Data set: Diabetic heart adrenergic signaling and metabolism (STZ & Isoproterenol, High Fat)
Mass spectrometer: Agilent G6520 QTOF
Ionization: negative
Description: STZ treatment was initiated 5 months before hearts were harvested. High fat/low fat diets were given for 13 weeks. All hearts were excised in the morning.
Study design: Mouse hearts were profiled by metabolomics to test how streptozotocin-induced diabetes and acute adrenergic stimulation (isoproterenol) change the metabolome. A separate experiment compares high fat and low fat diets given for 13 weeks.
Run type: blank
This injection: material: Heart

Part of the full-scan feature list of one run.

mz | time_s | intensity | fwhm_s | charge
293.983 | 1352 | 6.7e3 | 26 | -
197.029 | 1353 | 7.5e3 | 24 | -
294.981 | 1354 | 2.9e4 | 25 | 1
372.955 | 1357 | 2.3e4 | 26 | -
129.011 | 1367 | 3.4e4 | 9 | 1
172.998 | 1367 | 1.5e4 | 9 | 1
85.024 | 1368 | 1.1e4 | 8 | 1
426.005 | 1447 | 1.0e4 | 12 | 1
343.980 | 1448 | 1.4e4 | 176 | -
154.938 | 1558 | 1.0e4 | 384 | -
172.948 | 1568 | 1.5e4 | 289 | -
258.909 | 1580 | 6.1e3 | 324 | -
232.913 | 1597 | 2.5e4 | 255 | -
286.899 | 1598 | 7.5e3 | 256 | -
583.234 | 1606 | 1.6e4 | 9 | 1
325.018 | 1613 | 9.2e3 | 13 | -
289.043 | 1613 | 6.8e3 | 13 | 1
211.068 | 1614 | 2.8e4 | 10 | 1
59.010 | 1614 | 8.9e3 | 11 | -
93.028 | 1615 | 2.1e4 | 10 | 1
271.087 | 1615 | 8.8e3 | 10 | 1
463.287 | 1620 | 8.6e3 | 8 | 1
581.218 | 1625 | 1.2e4 | 9 | 1
285.085 | 1626 | 1.3e4 | 11 | 1
265.136 | 1633 | 8.8e3 | 7 | 1
557.436 | 1635 | 1.2e4 | 35 | -
519.090 | 1636 | 8.6e3 | 22 | 1
559.451 | 1638 | 1.1e4 | 46 | -
421.210 | 1638 | 1.0e4 | 9 | 1
465.110 | 1641 | 1.0e4 | 15 | 1
255.221 | 1646 | 2.2e4 | 11 | 1
405.139 | 1648 | 5.8e4 | 16 | 1
441.115 | 1648 | 5.7e4 | 16 | 1
281.235 | 1648 | 8.6e3 | 27 | 1
556.304 | 1653 | 6.2e3 | 10 | 1
283.251 | 1662 | 1.2e4 | 14 | 1
599.210 | 1703 | 8.6e3 | 28 | 1
635.185 | 1704 | 3.0e4 | 25 | 1
863.534 | 1738 | 6.6e3 | 57 | 1
766.512 | 1744 | 3.7e4 | 154 | -
767.515 | 1754 | 1.8e4 | 152 | -
775.519 | 1769 | 1.7e4 | 165 | -
774.516 | 1780 | 3.4e4 | 165 | -
829.255 | 1786 | 7.8e3 | 45 | 1
1185.695 | 1802 | 6.2e3 | 145 | -
583.233 | 1820 | 7.0e3 | 37 | 1
742.512 | 1838 | 1.1e4 | 131 | -
794.522 | 1879 | 1.1e4 | 131 | -
699.471 | 1884 | 6.1e3 | 137 | -
818.562 | 1891 | 1.1e4 | 134 | -
821.543 | 1892 | 1.0e4 | 223 | -
820.540 | 1898 | 2.0e4 | 222 | -
870.558 | 1930 | 8.7e3 | 116 | -
847.560 | 2007 | 1.2e4 | 109 | -
844.574 | 2009 | 1.6e4 | 117 | 1
846.558 | 2012 | 2.4e4 | 115 | -
